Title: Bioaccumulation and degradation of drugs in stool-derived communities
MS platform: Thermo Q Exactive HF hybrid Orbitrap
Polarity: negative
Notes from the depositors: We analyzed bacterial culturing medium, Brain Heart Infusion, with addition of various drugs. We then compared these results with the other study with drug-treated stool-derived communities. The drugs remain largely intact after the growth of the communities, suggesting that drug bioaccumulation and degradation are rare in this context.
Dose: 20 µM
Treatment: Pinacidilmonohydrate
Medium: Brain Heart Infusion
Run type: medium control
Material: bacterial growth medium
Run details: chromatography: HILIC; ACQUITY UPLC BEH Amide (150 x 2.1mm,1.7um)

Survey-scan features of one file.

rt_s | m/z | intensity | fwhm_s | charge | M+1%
158 | 275.071 | 6.8e5 | 2 | - | -
158 | 854.428 | 3.8e5 | 2 | - | -
158 | 576.271 | 3.3e5 | 2 | - | -
158 | 319.171 | 3.2e5 | 5 | - | -
158 | 301.131 | 2.1e5 | 2 | - | -
158 | 146.938 | 1.9e5 | 4 | - | -
158 | 331.113 | 6.0e5 | 3 | - | -
158 | 435.246 | 5.3e5 | 2 | - | -
158 | 242.126 | 4.1e5 | 2 | - | -
158 | 439.194 | 3.0e5 | 2 | - | -
158 | 277.123 | 2.4e5 | 3 | - | -
158 | 218.116 | 1.7e5 | 2 | - | -
158 | 402.151 | 1.5e5 | 2 | - | -
159 | 89.024 | 9.1e5 | 11 | - | -
159 | 395.131 | 8.6e5 | 2 | - | -
159 | 163.024 | 3.8e5 | 4 | - | -
159 | 187.072 | 3.5e5 | 2 | - | -
159 | 327.168 | 2.0e5 | 3 | - | -
159 | 318.110 | 1.9e5 | 2 | - | -
159 | 438.210 | 1.5e6 | 2 | - | -
159 | 191.027 | 1.5e6 | 6 | - | -
159 | 315.094 | 1.2e6 | 2 | - | -
159 | 436.157 | 1.2e6 | 2 | - | -
159 | 209.066 | 9.7e5 | 4 | - | -
159 | 281.114 | 9.7e5 | 2 | - | -
159 | 387.061 | 9.1e5 | 2 | - | -
159 | 355.199 | 9.0e5 | 2 | - | -
159 | 130.061 | 5.9e5 | 2 | - | -
159 | 205.035 | 5.6e5 | 8 | - | -
159 | 371.266 | 5.3e5 | 4 | - | -
159 | 215.115 | 4.4e5 | 2 | - | -
159 | 468.220 | 3.8e5 | 3 | - | -
159 | 171.040 | 3.7e5 | 2 | - | -
159 | 219.051 | 3.3e5 | 2 | - | -
159 | 223.028 | 3.2e5 | 2 | - | -
159 | 202.072 | 3.0e5 | 2 | - | -
159 | 401.204 | 2.7e5 | 7 | - | -
159 | 372.139 | 2.6e5 | 3 | - | -
159 | 276.073 | 2.4e5 | 2 | - | -
159 | 202.035 | 2.4e5 | 3 | - | -
159 | 185.006 | 2.2e5 | 4 | - | -
159 | 191.041 | 2.2e5 | 5 | - | -
159 | 142.050 | 1.7e5 | 24 | - | -
159 | 112.963 | 1.6e5 | 16 | - | -
159 | 111.030 | 1.6e5 | 8 | - | -
159 | 114.019 | 1.4e5 | 8 | - | -
160 | 156.066 | 1.4e6 | 2 | - | -
160 | 348.124 | 1.3e6 | 2 | 1 | 21
160 | 316.115 | 1.3e6 | 2 | - | -
160 | 87.008 | 1.3e6 | 7 | - | -
160 | 227.104 | 1.2e6 | 3 | - | -
160 | 278.981 | 1.1e6 | 3 | - | -
160 | 354.141 | 1.0e6 | 2 | - | -
160 | 229.047 | 9.6e5 | 3 | - | -
160 | 626.298 | 9.6e5 | 2 | 1 | 41
160 | 329.183 | 8.8e5 | 3 | - | -
160 | 332.183 | 8.0e5 | 2 | - | -
160 | 131.034 | 7.0e5 | 2 | - | -
160 | 383.167 | 6.7e5 | 2 | - | -
160 | 358.125 | 6.0e5 | 5 | - | -
160 | 424.032 | 5.9e5 | 2 | - | -
160 | 314.100 | 5.5e5 | 2 | - | -
160 | 431.215 | 5.0e5 | 3 | - | -
160 | 410.178 | 4.6e5 | 2 | - | -
160 | 454.205 | 4.3e5 | 3 | - | -
160 | 247.119 | 4.3e5 | 2 | - | -
160 | 178.384 | 3.9e5 | 2 | - | -
160 | 310.097 | 3.8e5 | 4 | - | -
160 | 89.779 | 3.5e5 | 2 | - | -
160 | 179.731 | 3.5e5 | 2 | - | -
160 | 573.269 | 3.5e5 | 3 | - | -
160 | 376.136 | 3.1e5 | 2 | - | -
160 | 367.105 | 3.0e5 | 2 | - | -
160 | 221.066 | 3.0e5 | 2 | - | -
160 | 218.103 | 2.6e5 | 3 | - | -
160 | 132.986 | 2.2e5 | 5 | - | -
160 | 251.077 | 2.1e5 | 3 | - | -
160 | 110.987 | 1.9e5 | 3 | - | -
160 | 135.018 | 1.5e5 | 5 | - | -
160 | 230.067 | 1.6e6 | 2 | - | -
160 | 424.194 | 1.4e6 | 3 | 1 | 19
160 | 278.125 | 1.2e6 | 3 | - | -
160 | 560.240 | 1.0e6 | 3 | 1 | 31
160 | 196.072 | 9.5e5 | 2 | - | -
160 | 262.087 | 9.1e5 | 2 | - | -
160 | 330.077 | 9.1e5 | 2 | - | -
160 | 458.189 | 7.0e5 | 2 | - | -
160 | 130.050 | 6.7e5 | 3 | - | -
160 | 338.136 | 6.6e5 | 2 | - | -
160 | 522.231 | 6.6e5 | 2 | - | -
160 | 410.131 | 6.5e5 | 2 | - | -
160 | 265.094 | 6.1e5 | 2 | - | -
160 | 498.231 | 4.5e5 | 2 | - | -
160 | 284.045 | 4.2e5 | 2 | - | -
160 | 443.215 | 3.9e5 | 3 | - | -
160 | 440.081 | 3.8e5 | 2 | - | -
160 | 232.932 | 3.6e5 | 6 | - | -
160 | 275.089 | 3.3e5 | 2 | - | -
160 | 261.088 | 2.8e5 | 3 | - | -
160 | 472.241 | 2.7e5 | 3 | - | -
